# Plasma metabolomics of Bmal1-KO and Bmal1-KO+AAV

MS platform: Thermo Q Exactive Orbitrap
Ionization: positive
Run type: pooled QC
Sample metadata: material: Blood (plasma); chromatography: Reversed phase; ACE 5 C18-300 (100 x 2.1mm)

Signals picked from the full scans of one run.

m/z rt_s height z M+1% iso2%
181.902 37 1.4e6 - - -
126.489 37 1.2e6 - - -
91.028 37 1.1e6 - - -
108.978 37 9.7e5 - - -
180.901 37 9.6e5 - - -
106.476 37 8.8e5 - - -
86.993 37 8.6e5 1 14 15
179.902 37 7.8e5 - - -
116.983 37 7.4e5 - - -
105.976 37 7.0e5 - - -
79.520 37 6.9e5 - - -
102.990 37 5.2e5 - - -
107.978 37 5.0e5 - - -
132.998 37 4.7e5 - - -
167.012 37 4.4e5 - - -
92.523 37 4.4e5 - - -
110.480 37 4.2e5 - - -
115.981 37 4.1e5 - - -
122.019 37 2.1e7 1 2 -
141.958 37 1.2e7 1 2 -
150.014 37 1.0e7 1 4 1
99.003 37 7.9e6 - - -
126.998 37 5.3e6 - - -
159.969 37 4.6e6 1 3 -
88.024 37 4.3e6 - - -
99.531 37 3.4e6 - - -
130.492 37 1.8e6 - - -
223.928 37 1.1e6 - - -
119.486 37 1.0e6 - - -
97.471 37 1.0e6 - - -
210.950 37 8.3e5 - - -
108.988 37 8.3e5 - - -
96.971 37 8.3e5 - - -
139.963 37 7.9e5 - - -
128.491 37 6.0e5 - - -
233.966 37 5.8e5 - - -
154.993 37 5.4e5 - - -
153.908 37 4.3e5 - - -
146.029 37 3.9e5 1 16 -
132.003 37 9.1e6 1 3 -
